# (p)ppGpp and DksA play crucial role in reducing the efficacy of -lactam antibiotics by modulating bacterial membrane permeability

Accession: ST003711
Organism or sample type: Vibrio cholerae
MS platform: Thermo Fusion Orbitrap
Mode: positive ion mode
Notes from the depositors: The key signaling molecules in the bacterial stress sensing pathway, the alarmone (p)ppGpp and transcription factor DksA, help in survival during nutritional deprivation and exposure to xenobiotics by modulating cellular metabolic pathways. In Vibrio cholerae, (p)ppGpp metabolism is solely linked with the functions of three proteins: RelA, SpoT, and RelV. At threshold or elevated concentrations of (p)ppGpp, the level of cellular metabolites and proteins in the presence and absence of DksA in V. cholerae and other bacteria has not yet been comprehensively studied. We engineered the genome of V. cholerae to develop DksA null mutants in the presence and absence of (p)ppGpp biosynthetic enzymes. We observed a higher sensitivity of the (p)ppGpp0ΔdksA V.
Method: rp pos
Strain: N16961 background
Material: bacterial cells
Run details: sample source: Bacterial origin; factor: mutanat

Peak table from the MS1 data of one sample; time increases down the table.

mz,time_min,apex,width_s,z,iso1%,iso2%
374.326,9.97,1.2e4,7,-,-,-
335.219,9.97,1.2e4,14,-,-,-
617.933,10.00,1.9e4,14,-,-,-
247.169,10.00,1.8e4,19,-,-,-
307.191,10.00,1.8e4,73,-,-,-
413.266,10.00,1.7e4,74,-,-,-
367.282,10.00,1.4e4,16,-,-,-
621.419,10.00,1.2e4,7,-,-,-
568.566,10.03,4.3e4,58,1,45,-
386.226,10.03,4.2e4,48,-,-,-
221.117,10.03,3.8e4,14,-,-,-
257.151,10.03,3.5e4,9,-,-,-
381.261,10.03,3.3e4,7,-,-,-
743.983,10.03,3.1e4,26,-,-,-
595.920,10.03,2.7e4,16,2,54,-
584.473,10.03,2.4e4,7,-,-,-
376.306,10.03,2.3e4,7,-,-,-
213.185,10.03,2.1e4,583,-,-,-
398.230,10.03,1.9e4,9,-,-,-
628.499,10.03,1.6e4,7,-,-,-
567.446,10.03,1.2e4,9,-,-,-
413.324,10.06,3.8e4,9,-,-,-
501.376,10.06,3.6e4,7,-,-,-
540.447,10.06,3.6e4,7,-,-,-
816.447,10.06,3.1e4,28,1,28,-
496.421,10.06,2.8e4,7,-,-,-
508.340,10.06,2.7e4,7,-,-,-
378.741,10.06,2.4e4,48,-,-,-
728.008,10.06,2.3e4,28,2,49,-
369.297,10.06,2.3e4,7,-,-,-
784.497,10.06,2.1e4,28,-,-,-
454.293,10.06,1.9e4,21,-,-,-
593.442,10.06,1.5e4,12,-,-,-
742.471,10.06,1.5e4,57,-,-,-
785.463,10.06,1.3e4,46,-,-,-
720.490,10.06,1.3e4,39,-,-,-
711.476,10.06,1.3e4,14,-,-,-
706.502,10.06,1.2e4,19,-,-,-
206.102,10.06,1.2e4,96,-,-,-
741.524,10.06,1.1e4,30,-,-,-
140.952,10.06,8.9e3,12,-,-,-
219.174,10.09,4.0e4,28,-,-,-
275.201,10.09,3.2e4,34,-,-,-
342.373,10.09,3.0e4,11,-,-,-
720.545,10.09,2.1e4,42,-,-,-
800.475,10.09,1.9e4,32,-,-,-
285.191,10.09,1.5e4,73,-,-,-
131.961,10.09,1.3e4,19,-,-,-
273.185,10.09,1.2e4,28,-,-,-
321.206,10.09,1.0e4,32,-,-,-
175.985,10.09,7.8e3,9,-,-,-
237.185,10.12,4.2e4,7,-,-,-
251.201,10.12,3.9e4,9,-,-,-
233.154,10.12,2.8e4,9,-,-,-
754.479,10.12,1.5e4,28,-,-,-
723.508,10.12,1.2e4,44,-,-,-
223.206,10.12,1.2e4,48,-,-,-
304.231,10.12,1.0e4,19,-,-,-
392.288,10.12,1.0e4,19,-,-,-
442.301,10.12,9.4e3,39,-,-,-
259.190,10.15,2.5e4,18,-,-,-
573.907,10.15,2.4e4,16,2,62,-
243.195,10.15,2.2e4,9,-,-,-
730.975,10.15,2.2e4,39,2,62,-
298.347,10.15,2.1e4,11,-,-,-
259.206,10.15,1.5e4,19,-,-,-
303.196,10.15,1.3e4,60,-,-,-
485.843,10.15,1.3e4,39,-,-,-
298.310,10.18,4.4e4,11,-,-,-
325.238,10.18,2.4e4,35,-,-,-
162.991,10.18,1.8e4,51,-,-,-
317.211,10.18,1.4e4,35,-,-,-
144.138,10.18,1.0e4,50,-,-,-
741.468,10.21,3.2e4,51,-,-,-
551.894,10.21,3.2e4,16,2,50,-
300.290,10.21,2.1e4,23,-,-,-
261.185,10.21,1.7e4,16,-,-,-
549.416,10.21,1.6e4,21,-,-,-
554.371,10.21,1.5e4,12,-,-,-
98.984,10.21,1.2e4,11,-,-,-
207.174,10.24,4.4e4,37,-,-,-
529.880,10.24,2.9e4,14,2,77,-
719.486,10.24,2.6e4,46,-,-,-
214.217,10.24,2.1e4,11,-,-,-
721.645,10.24,1.1e4,35,-,-,-
366.373,10.24,1.1e4,7,-,-,-
577.521,10.26,3.2e4,46,1,48,-
645.449,10.26,3.1e4,35,-,-,-
532.358,10.26,1.8e4,11,-,-,-
441.373,10.26,1.4e4,7,-,-,-
257.190,10.26,1.4e4,39,-,-,-
434.361,10.26,1.2e4,11,-,-,-
257.136,10.26,1.2e4,58,-,-,-
362.326,10.29,4.1e4,7,-,-,-
612.593,10.29,3.7e4,34,1,50,-
315.195,10.29,3.0e4,14,-,-,-
289.216,10.29,2.6e4,12,-,-,-
505.390,10.29,1.5e4,11,-,-,-
527.403,10.29,1.4e4,11,-,-,-
285.185,10.29,1.4e4,11,-,-,-
824.522,10.29,1.3e4,35,-,-,-
605.551,10.29,1.3e4,28,-,-,-
125.986,10.29,1.0e4,39,-,-,-
732.555,10.32,4.0e4,42,-,-,-
150.113,10.32,3.4e4,160,-,-,-
417.139,10.32,3.0e4,9,-,-,-
195.174,10.32,3.0e4,9,-,-,-
401.167,10.32,2.1e4,9,-,-,-
339.253,10.32,1.9e4,41,-,-,-
510.345,10.32,1.8e4,11,-,-,-
247.227,10.32,1.2e4,12,-,-,-
141.164,10.32,9.6e3,14,-,-,-
273.242,10.32,8.8e3,64,-,-,-
521.456,10.35,3.2e4,48,1,41,-
313.235,10.35,3.0e4,9,-,-,-
507.868,10.35,2.7e4,14,2,54,-
475.297,10.35,2.4e4,16,-,-,-
360.324,10.35,2.0e4,58,-,-,-
408.309,10.35,2.0e4,7,-,-,-
295.226,10.35,1.9e4,18,-,-,-
596.598,10.35,1.4e4,50,-,-,-
646.453,10.35,1.2e4,28,-,-,-
401.288,10.38,3.6e4,9,-,-,-
440.358,10.38,3.3e4,9,-,-,-
722.488,10.38,3.2e4,34,2,121,-
357.261,10.38,3.2e4,11,-,-,-
669.447,10.38,3.1e4,34,1,44,-
730.474,10.38,2.0e4,39,-,-,-
715.453,10.38,1.8e4,48,-,-,-
556.530,10.38,1.8e4,14,-,-,-
396.332,10.38,1.8e4,12,-,-,-
749.533,10.38,1.7e4,27,-,-,-
335.279,10.38,1.5e4,12,-,-,-
759.448,10.38,1.4e4,50,-,-,-
325.177,10.38,1.3e4,28,-,-,-
667.431,10.38,1.3e4,34,-,-,-
483.377,10.38,1.3e4,7,-,-,-
702.468,10.38,1.1e4,9,-,-,-
722.166,10.38,9.3e3,18,-,-,-
233.190,10.38,9.0e3,11,-,-,-
572.437,10.41,4.0e4,9,-,-,-
445.314,10.41,3.8e4,9,-,-,-
528.411,10.41,3.6e4,9,-,-,-
484.385,10.41,3.4e4,9,-,-,-
533.366,10.41,3.3e4,9,-,-,-
621.419,10.41,3.2e4,9,-,-,-
660.489,10.41,3.0e4,9,-,-,-
489.340,10.41,3.0e4,9,-,-,-
485.854,10.41,2.9e4,12,-,-,-
616.463,10.41,2.8e4,9,-,-,-
577.393,10.41,2.6e4,11,-,-,-
429.792,10.41,2.4e4,7,-,-,-
771.516,10.41,1.9e4,18,1,60,-
488.332,10.41,1.9e4,9,-,-,-
466.535,10.41,1.7e4,18,-,-,-
245.051,10.41,1.7e4,140,-,-,-
451.805,10.41,1.6e4,7,-,-,-
758.481,10.41,1.5e4,11,-,-,-
74.060,10.41,1.3e4,53,-,-,-
267.033,10.41,1.2e4,76,-,-,-
693.470,10.41,1.2e4,21,-,-,-
305.245,10.41,1.1e4,11,-,-,-
403.128,10.41,9.9e3,16,-,-,-
395.240,10.44,3.3e4,7,-,-,-
428.410,10.44,3.3e4,7,-,-,-
734.471,10.44,3.3e4,19,1,42,-
537.535,10.44,3.3e4,37,1,40,-
651.567,10.44,2.4e4,21,-,-,-
390.285,10.44,1.9e4,11,-,-,-
479.238,10.44,1.9e4,12,-,-,-
457.256,10.44,1.8e4,12,-,-,-
790.431,10.44,1.7e4,27,-,-,-
277.217,10.44,1.6e4,28,-,-,-
715.001,10.44,1.6e4,26,2,67,-
295.226,10.44,1.3e4,16,-,-,-
357.745,10.44,1.0e4,14,-,-,-
151.045,10.44,9.8e3,57,-,-,-
652.455,10.47,3.8e4,12,1,40,-
449.360,10.47,3.3e4,16,-,-,-
279.232,10.47,2.7e4,18,-,-,-
701.493,10.47,2.3e4,27,2,88,-
282.279,10.47,2.2e4,12,-,-,-
355.284,10.47,1.9e4,16,-,-,-
463.841,10.47,1.4e4,11,-,-,-
774.459,10.47,1.4e4,18,-,-,-
444.405,10.47,1.4e4,14,-,-,-
728.523,10.47,1.1e4,11,-,-,-
312.363,10.50,3.7e4,9,-,-,-
284.331,10.50,3.5e4,7,-,-,-
554.551,10.50,3.0e4,20,1,37,-
717.967,10.50,2.7e4,20,-,-,-
395.277,10.50,2.7e4,16,-,-,-
563.265,10.50,2.6e4,9,-,-,-
414.431,10.50,1.5e4,12,-,-,-
538.520,10.50,1.1e4,11,-,-,-
590.366,10.53,3.6e4,5,2,54,-
903.547,10.53,3.1e4,11,-,-,-
767.687,10.53,2.2e4,7,-,-,-
517.421,10.53,1.7e4,9,-,-,-
422.303,10.53,1.7e4,7,-,-,-
